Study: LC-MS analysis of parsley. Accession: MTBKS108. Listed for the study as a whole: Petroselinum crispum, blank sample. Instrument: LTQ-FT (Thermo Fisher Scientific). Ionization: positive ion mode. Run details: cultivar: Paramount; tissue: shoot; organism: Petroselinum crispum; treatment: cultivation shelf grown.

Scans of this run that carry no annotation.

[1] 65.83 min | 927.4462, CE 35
644.4099 6 / 676.4338 16 / 747.3814 9 / 765.3663 100 / 873.6469 4 / 891.4826 4

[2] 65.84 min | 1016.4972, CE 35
308.0444 50 / 366.4130 12 / 459.9985 6 / 461.4268 18 / 470.5642 10 / 529.5036 17 / 586.4060 6 / 604.5343 7 / 621.7452 6 / 689.4664 11 / 707.3273 25 / 725.3737 30 / 767.7515 6 / 784.6476 15 / 800.5198 5 / 818.5419 21 / 820.1781 6 / 836.5354 36 / 851.6342 6 / 854.4827 100 / 866.1019 11 / 869.5087 10 / 887.3979 19 / 923.4177 12 / 934.4425 8 / 946.0715 7 / 971.7960 18 / 979.9276 15 / 980.6482 19 / 981.2517 6 / 982.5957 8 / 994.3716 9 / 995.4320 6 / 997.6984 29 / 998.4707 26 / 1000.4690 16

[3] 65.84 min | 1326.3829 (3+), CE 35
562.2695 5 / 770.9977 7 / 958.1830 5 / 1008.6340 6 / 1027.6481 5 / 1036.4554 6 / 1080.7374 7 / 1118.9048 10 / 1127.1521 6 / 1167.6836 6 / 1202.3561 14 / 1215.1880 13 / 1215.8744 13 / 1220.3335 11 / 1239.0121 9 / 1243.1063 6 / 1361.0387 5 / 1369.7628 22 / 1370.4207 34 / 1371.0400 11 / 1406.1583 16 / 1419.6312 33 / 1420.4561 6 / 1462.5577 48 / 1463.5931 5 / 1475.7979 47 / 1476.4969 56 / 1477.4351 6 / 1548.0729 8 / 1604.3376 35 / 1616.7961 9 / 1617.8136 100 / 1618.6068 44 / 1678.1481 6 / 1682.8464 5 / 1691.5352 10

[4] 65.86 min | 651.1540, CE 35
271.0580 100 / 433.2166 5 / 475.1686 4 / 519.2070 64 / 565.1115 6

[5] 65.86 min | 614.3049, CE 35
243.0339 10 / 267.2952 8 / 301.0728 13 / 343.1685 9 / 371.7829 15 / 387.0679 8 / 403.7191 7 / 431.8622 12 / 440.3795 9 / 450.2838 9 / 456.1413 8 / 462.1090 9 / 507.1738 18 / 507.7895 9 / 515.3383 7 / 528.2304 8 / 533.5036 12 / 534.3380 9 / 536.3168 10 / 540.3767 22 / 541.8928 12 / 553.6215 9 / 555.0591 18 / 555.6650 16 / 567.5180 8 / 569.3073 52 / 570.4725 48 / 581.3636 9 / 582.3002 8 / 587.4356 15 / 595.3072 100 / 596.2098 91 / 597.1862 11 / 599.7726 12 / 601.6537 16 / 605.4218 17

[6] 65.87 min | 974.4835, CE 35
647.4301 5 / 665.4182 53 / 683.4726 19 / 776.6472 4 / 794.3841 10 / 812.5218 100 / 827.2874 7 / 845.5822 7 / 899.6048 4 / 956.3591 8

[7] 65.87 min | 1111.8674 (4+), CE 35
492.0212 6 / 574.9845 5 / 591.9954 10 / 639.6935 7 / 648.6481 13 / 649.4722 3 / 691.9526 8 / 696.3462 6 / 704.6495 11 / 705.3877 27 / 859.9139 6 / 910.5463 4 / 1013.1318 24 / 1013.8276 12 / 1051.5256 5 / 1364.5986 19 / 1365.3114 6 / 1409.1111 5 / 1409.8713 5 / 1518.6140 11 / 1519.3107 100 / 1520.0209 40 / 1521.0320 5 / 1575.0719 4 / 1575.9659 8

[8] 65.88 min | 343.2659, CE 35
240.2265 100 / 325.1941 55

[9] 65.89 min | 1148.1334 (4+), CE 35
686.7221 7 / 689.4421 3 / 714.5273 8 / 761.8427 5 / 770.4374 10 / 771.3202 4 / 800.4644 3 / 817.9282 4 / 818.5604 5 / 820.1504 9 / 827.3972 4 / 870.1553 9 / 876.7926 20 / 911.8923 8 / 917.2396 3 / 926.0474 19 / 938.1091 3 / 939.5056 3 / 953.2616 5 / 961.7164 51 / 1102.1997 4 / 1137.5966 6 / 1323.8376 4 / 1334.7023 100 / 1335.6975 10 / 1370.1143 37 / 1419.6927 42 / 1420.8068 4 / 1469.3240 26 / 1525.6658 11 / 1582.6857 4 / 1609.5956 6 / 1638.9474 6 / 1673.3300 5

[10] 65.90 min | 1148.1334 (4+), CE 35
622.4474 6 / 639.6097 4 / 686.5792 8 / 755.9913 4 / 761.3687 6 / 762.1156 5 / 770.5247 11 / 783.7674 6 / 793.1927 6 / 797.1959 5 / 846.6805 9 / 856.7249 5 / 861.7369 5 / 862.7435 7 / 868.1488 8 / 876.4810 20 / 926.0980 27 / 952.8004 6 / 961.6108 40 / 985.9431 11 / 994.8424 10 / 1036.7239 8 / 1056.1831 5 / 1250.1990 10 / 1266.0740 5 / 1301.6410 6 / 1334.4882 100 / 1358.2448 5 / 1369.8579 32 / 1419.2992 25 / 1469.2328 33 / 1525.5505 9 / 1526.2549 5 / 1582.1221 5 / 1609.5299 25 / 1673.5333 5

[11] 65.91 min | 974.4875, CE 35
647.4736 7 / 665.0294 19 / 665.6329 47 / 683.4428 19 / 737.3023 4 / 776.6186 3 / 794.4095 11 / 812.4612 100 / 827.3488 13 / 845.4645 7 / 899.8330 3 / 955.7591 3 / 956.5801 5

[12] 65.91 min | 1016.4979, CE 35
308.2343 51 / 381.2713 4 / 395.1000 4 / 401.0031 3 / 416.1093 4 / 419.1831 3 / 426.4476 5 / 461.3924 14 / 470.3021 4 / 507.0149 3 / 529.4074 13 / 632.0724 4 / 657.3383 6 / 689.4926 6 / 691.5286 7 / 707.5397 12 / 725.1595 16 / 761.5933 5 / 784.3145 8 / 799.2764 3 / 812.6165 5 / 818.6125 11 / 836.3503 35 / 854.4269 100 / 869.5104 9 / 887.3623 15 / 888.2549 3 / 910.3755 4 / 919.5137 5 / 927.7979 3 / 932.6244 4 / 941.5304 9 / 945.8407 4 / 980.6321 14 / 997.6077 16 / 998.3907 45

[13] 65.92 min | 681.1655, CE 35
286.0675 7 / 301.1747 100 / 463.1655 9 / 505.2481 5 / 549.1790 55 / 595.1673 10 / 662.3311 6 / 663.4514 6

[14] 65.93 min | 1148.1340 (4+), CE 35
622.5469 6 / 627.0681 7 / 677.9058 8 / 725.1517 6 / 755.5844 5 / 756.8188 7 / 770.5056 13 / 796.6003 5 / 826.9308 21 / 832.0443 9 / 838.5708 9 / 848.4480 8 / 867.4385 12 / 876.5547 25 / 882.5984 11 / 885.6656 5 / 911.7452 8 / 912.4771 7 / 926.2277 48 / 938.3806 5 / 961.6289 78 / 984.6659 5 / 1003.3975 7 / 1084.7278 8 / 1094.7118 8 / 1121.8574 24 / 1137.1001 11 / 1334.3793 100 / 1369.9327 76 / 1408.9630 8 / 1419.4110 30 / 1469.0020 36 / 1469.7142 12 / 1503.5251 7 / 1525.4259 6 / 1673.5895 10

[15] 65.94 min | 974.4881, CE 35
647.5523 4 / 665.4804 52 / 683.3593 15 / 794.4645 14 / 812.4945 100 / 827.4223 13 / 845.3982 8 / 899.5824 4 / 956.5828 6

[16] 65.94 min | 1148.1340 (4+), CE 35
641.8933 4 / 657.4532 8 / 686.8022 13 / 691.4221 7 / 706.0316 6 / 753.3058 4 / 770.6328 6 / 800.7114 5 / 811.2152 4 / 827.0244 16 / 854.1855 5 / 862.5851 6 / 876.6542 38 / 905.1921 9 / 912.1458 9 / 926.1088 36 / 961.4393 17 / 962.0884 17 / 1079.7974 4 / 1121.8054 11 / 1137.3018 9 / 1194.5278 10 / 1217.7837 4 / 1334.5629 100 / 1335.3986 4 / 1349.7250 5 / 1370.1699 39 / 1419.4650 25 / 1420.0665 35 / 1469.0931 25 / 1469.8810 4 / 1525.1106 6 / 1525.9020 15 / 1582.1194 7 / 1609.6588 18 / 1673.8910 6

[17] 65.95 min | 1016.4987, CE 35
306.1861 6 / 308.1293 50 / 445.4718 3 / 461.4921 8 / 529.4883 7 / 547.5002 3 / 622.3718 3 / 707.1860 9 / 725.3414 22 / 779.3894 4 / 818.6631 16 / 825.6282 5 / 836.3708 17 / 853.8300 9 / 854.4912 100 / 869.3484 4 / 887.3744 34 / 906.1176 3 / 923.2192 4 / 930.1790 6 / 941.4272 10 / 972.6705 4 / 980.5552 6 / 992.6251 5 / 998.4988 39 / 999.6536 5

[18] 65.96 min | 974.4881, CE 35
487.5454 3 / 647.6077 4 / 665.4567 42 / 666.5174 21 / 683.3574 12 / 684.4379 6 / 794.3669 14 / 812.4420 100 / 813.5095 40 / 827.3730 10 / 828.5785 3 / 845.4186 9 / 900.5583 3 / 956.7507 9 / 957.5587 3

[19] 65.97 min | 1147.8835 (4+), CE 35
713.9627 6 / 735.2742 5 / 761.6943 16 / 770.5808 13 / 792.7609 5 / 800.8373 5 / 812.0169 11 / 818.5227 8 / 820.4109 4 / 827.1589 18 / 862.6831 5 / 876.6116 19 / 905.4182 9 / 911.6802 11 / 913.5264 4 / 918.1339 4 / 925.9204 16 / 926.5834 5 / 961.6224 58 / 1046.0002 7 / 1103.6550 6 / 1121.9928 15 / 1129.7520 8 / 1334.5487 100 / 1335.3816 15 / 1358.2065 5 / 1369.9662 25 / 1371.1488 6 / 1373.5450 5 / 1419.2388 8 / 1419.9315 33 / 1420.7430 6 / 1469.0963 32 / 1469.9454 6 / 1525.7230 12 / 1609.6495 10

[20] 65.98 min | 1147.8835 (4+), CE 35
613.6531 5 / 648.5502 12 / 677.6767 5 / 680.1725 6 / 692.2244 7 / 699.5187 7 / 714.1932 5 / 762.2279 4 / 826.9535 38 / 862.4537 8 / 876.5789 50 / 904.7739 19 / 906.5966 5 / 926.1349 42 / 938.2502 10 / 961.7682 60 / 985.5583 7 / 1021.0139 6 / 1058.1819 7 / 1129.9762 9 / 1137.0339 7 / 1180.7589 8 / 1325.6482 11 / 1334.4274 100 / 1337.0062 5 / 1361.3615 5 / 1370.1652 31 / 1419.5105 59 / 1437.7803 6 / 1458.4235 11 / 1469.3308 19 / 1493.1055 4 / 1525.4814 20 / 1609.3964 13 / 1617.0450 8 / 1673.5681 5

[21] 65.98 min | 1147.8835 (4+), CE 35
356.4747 9 / 700.2681 19 / 851.7174 27 / 856.3008 26 / 909.1305 12 / 969.8356 43 / 978.2246 39 / 983.3665 21 / 985.9408 34 / 1042.8027 26 / 1049.6890 35 / 1088.1842 27 / 1094.2893 53 / 1102.5620 24 / 1124.4401 40 / 1129.6584 24 / 1139.8738 100

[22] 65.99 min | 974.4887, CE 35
647.4202 4 / 665.4714 46 / 666.5403 22 / 683.3950 23 / 684.5878 7 / 776.6688 3 / 794.4706 10 / 795.4075 4 / 812.4231 100 / 813.4844 49 / 827.4648 9 / 828.4759 4 / 845.4155 11 / 899.4516 4 / 956.5366 6 / 957.6185 4

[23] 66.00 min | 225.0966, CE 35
104.9605 3 / 109.0926 5 / 147.1737 4 / 151.1122 5 / 155.1141 4 / 161.0413 7 / 162.9904 10 / 165.0503 5 / 171.0597 4 / 179.0415 10 / 180.9942 4 / 183.0970 11 / 183.8860 35 / 189.0830 20 / 197.1816 11 / 204.8220 4 / 207.1426 100 / 208.1124 7 / 208.9926 28 / 211.1290 5

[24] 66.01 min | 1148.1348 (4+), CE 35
439.1846 12 / 517.2390 26 / 532.3502 6 / 602.5861 11 / 624.5677 29 / 638.3746 27 / 675.5352 16 / 710.3406 16 / 735.3438 33 / 740.1602 17 / 752.9578 30 / 761.8365 47 / 799.0860 8 / 821.5237 18 / 840.4962 14 / 899.3688 35 / 942.7817 10 / 961.6545 28 / 967.5043 13 / 975.9747 26 / 983.1908 13 / 985.7145 51 / 989.7810 12 / 1028.9329 25 / 1048.0754 13 / 1085.0823 11 / 1087.7518 31 / 1104.1248 11 / 1111.7979 11 / 1119.6418 34 / 1129.7516 29 / 1468.7897 100 / 1471.2510 11 / 1597.6217 17

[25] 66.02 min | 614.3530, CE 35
224.9021 10 / 280.8448 11 / 293.2223 5 / 304.3557 12 / 348.1778 7 / 355.4293 6 / 358.0087 10 / 384.0344 7 / 404.3604 5 / 414.0934 5 / 429.3471 6 / 430.9125 7 / 441.0881 7 / 443.4836 7 / 449.1198 5 / 454.4499 5 / 455.3770 5 / 466.9354 5 / 471.2531 7 / 482.5460 6 / 503.6763 11 / 512.5086 5 / 525.3930 10 / 529.0892 7 / 532.8470 6 / 555.4577 18 / 569.4090 21 / 570.3466 27 / 571.5734 10 / 579.3484 7 / 581.1287 6 / 584.1689 6 / 595.4969 31 / 596.2228 100 / 596.9154 5 / 600.4976 12

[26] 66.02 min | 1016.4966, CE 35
308.1650 50 / 309.1537 9 / 434.3216 5 / 461.4849 4 / 462.4701 5 / 511.5207 3 / 529.5968 11 / 587.4877 4 / 622.3421 4 / 635.5817 4 / 689.6541 6 / 690.5415 6 / 707.3934 5 / 708.5653 9 / 725.2540 10 / 726.1746 17 / 779.5137 7 / 785.1976 5 / 818.5139 14 / 819.5208 7 / 836.4541 31 / 837.5233 24 / 854.3824 100 / 855.4818 46 / 869.5499 8 / 870.4729 4 / 887.4860 18 / 888.4275 13 / 931.8230 4 / 941.6208 17 / 942.8372 7 / 962.9468 3 / 980.8842 4 / 981.6228 12 / 998.4873 35 / 999.5326 16

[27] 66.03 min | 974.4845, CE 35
665.4349 38 / 666.5414 15 / 683.3937 22 / 684.3609 8 / 737.5459 3 / 794.5228 8 / 795.4498 5 / 812.4131 100 / 813.5667 42 / 827.3701 8 / 845.3923 13 / 846.3368 3 / 899.5554 4 / 956.4277 4 / 957.4160 3

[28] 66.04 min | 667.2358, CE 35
195.1089 13 / 287.1061 23 / 322.9987 25 / 335.2169 10 / 366.3951 7 / 377.3616 9 / 378.1086 11 / 379.3422 8 / 382.2835 9 / 403.2224 9 / 415.3310 13 / 453.3757 10 / 455.4590 17 / 461.3979 11 / 491.0670 7 / 497.1081 13 / 505.0853 38 / 521.8489 9 / 526.9425 9 / 535.2139 13 / 548.2623 11 / 552.1795 7 / 565.5220 10 / 574.4418 14 / 575.7003 15 / 607.4999 17 / 620.7649 14 / 622.4196 9 / 623.4064 11 / 631.0501 24 / 634.8696 12 / 639.4396 22 / 640.1434 8 / 644.9444 11 / 648.5647 53 / 649.4167 100

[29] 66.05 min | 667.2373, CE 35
323.2543 25 / 349.1177 19 / 357.3512 49 / 383.1696 29 / 401.4672 17 / 403.4922 36 / 405.1130 16 / 409.2108 27 / 425.1178 32 / 434.1796 17 / 448.8458 16 / 455.4501 24 / 467.0544 18 / 483.4510 28 / 492.4029 25 / 501.1030 33 / 505.1371 98 / 517.6235 55 / 535.1712 22 / 537.6070 24 / 541.5029 20 / 548.7979 18 / 556.3599 23 / 566.7144 17 / 572.9357 53 / 578.3135 26 / 585.2802 25 / 592.4559 34 / 609.5750 50 / 613.6414 19 / 621.2133 27 / 623.2861 43 / 631.4466 41 / 635.6298 53 / 648.6079 58 / 649.3641 100

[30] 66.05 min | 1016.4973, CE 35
308.1878 49 / 461.3716 9 / 470.2080 5 / 511.5716 4 / 529.3326 12 / 689.5499 5 / 707.3950 14 / 725.3682 17 / 726.2910 3 / 818.5753 6 / 819.4811 6 / 836.4028 34 / 837.3359 8 / 851.4806 4 / 854.4296 100 / 855.4521 36 / 869.4250 9 / 887.4209 17 / 888.4807 10 / 923.5687 4 / 941.5226 9 / 942.4061 3 / 998.4584 33 / 999.5626 16

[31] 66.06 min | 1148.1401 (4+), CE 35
441.3904 39 / 541.2194 8 / 617.2546 15 / 763.3908 23 / 770.7076 34 / 822.3862 43 / 850.5837 16 / 912.1627 9 / 920.6326 91 / 961.5681 75 / 984.8640 52 / 985.7742 54 / 1011.2867 30 / 1067.3933 70 / 1073.0651 91 / 1101.5797 58 / 1129.4268 49 / 1130.1293 37 / 1131.2328 76 / 1334.3766 14 / 1369.6479 42 / 1370.5995 50 / 1419.4131 100 / 1525.2745 22 / 1525.9868 48

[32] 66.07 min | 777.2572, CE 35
271.1614 100 / 519.1141 44 / 529.4137 6 / 733.5052 3 / 759.0170 6

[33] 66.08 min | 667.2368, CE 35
243.1292 7 / 253.2786 7 / 271.3067 8 / 278.2798 7 / 287.2337 19 / 323.0563 9 / 362.0938 9 / 426.2202 23 / 427.1990 15 / 449.3351 11 / 451.4196 15 / 453.4009 7 / 485.4808 14 / 487.6812 10 / 505.0194 71 / 507.1845 8 / 509.3395 12 / 515.1454 8 / 517.3362 9 / 519.2438 7 / 535.1014 20 / 558.3036 13 / 572.5268 8 / 575.4693 12 / 577.2134 7 / 581.3233 9 / 586.8220 17 / 600.7838 7 / 618.9252 7 / 621.4733 10 / 623.2473 8 / 630.8677 20 / 631.7745 10 / 634.5831 7 / 648.4657 50 / 649.3661 100

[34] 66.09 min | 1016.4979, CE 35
308.0101 53 / 309.1759 7 / 340.2677 4 / 452.2495 4 / 461.3621 11 / 470.1061 6 / 529.4441 10 / 689.4207 7 / 707.4576 23 / 725.3612 24 / 726.4229 7 / 767.9072 4 / 818.5168 10 / 819.6033 7 / 836.3700 32 / 837.6345 5 / 851.5248 5 / 854.3606 100 / 855.3777 36 / 869.5905 9 / 887.3627 23 / 888.4003 10 / 896.3412 3 / 941.3926 8 / 942.6069 3 / 980.5608 17 / 998.3762 56 / 999.5242 21

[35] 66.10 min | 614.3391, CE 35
238.2094 9 / 238.8859 10 / 259.2767 10 / 345.1842 12 / 353.9072 11 / 359.2414 15 / 361.3436 9 / 367.0988 9 / 385.3615 11 / 400.2752 17 / 428.4240 12 / 431.1176 9 / 432.3817 19 / 467.7549 17 / 471.4749 10 / 497.6005 9 / 515.4227 11 / 516.4323 14 / 517.1302 32 / 525.7649 12 / 533.3862 30 / 535.0013 14 / 537.3932 18 / 550.8194 14 / 553.5195 11 / 554.6626 9 / 556.4573 12 / 562.1878 12 / 570.2105 17 / 572.1653 18 / 578.8161 25 / 589.4749 9 / 595.4824 94 / 596.4222 100 / 597.1935 21 / 604.9719 13

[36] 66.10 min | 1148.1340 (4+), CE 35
643.2367 4 / 714.2310 5 / 761.8063 4 / 770.6562 14 / 771.6204 4 / 811.2919 6 / 818.4114 5 / 819.9025 8 / 826.2374 3 / 827.2537 14 / 867.7521 5 / 869.6907 4 / 876.8256 21 / 890.3439 5 / 905.3422 9 / 912.2706 15 / 917.2651 5 / 926.1652 24 / 938.9365 4 / 953.1760 4 / 961.7365 28 / 962.7531 3 / 995.0836 4 / 1137.6925 3 / 1194.1670 5 / 1334.2799 18 / 1335.0819 100 / 1354.5016 4 / 1370.0758 30 / 1370.9315 25 / 1419.6450 24 / 1420.3702 22 / 1469.5396 37 / 1525.5133 4 / 1526.1217 7 / 1582.0620 4

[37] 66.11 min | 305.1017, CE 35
203.0021 100 / 287.2986 3

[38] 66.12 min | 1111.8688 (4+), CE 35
534.3301 4 / 609.7860 4 / 648.3435 14 / 669.1216 7 / 692.1648 3 / 696.0308 4 / 704.8423 8 / 787.6960 4 / 816.6323 3 / 895.3125 4 / 913.2500 12 / 954.2834 4 / 998.4924 7 / 1012.9175 12 / 1050.7031 5 / 1068.6331 4 / 1079.9221 5 / 1178.3521 5 / 1223.4462 3 / 1295.7698 3 / 1356.7413 11 / 1467.5770 5 / 1518.5354 100 / 1519.4773 6 / 1574.9357 10

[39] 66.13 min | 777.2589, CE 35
271.0420 100 / 519.2405 45 / 529.1448 5 / 758.6039 3 / 759.3761 5

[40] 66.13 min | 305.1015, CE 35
202.9913 100 / 287.1041 4
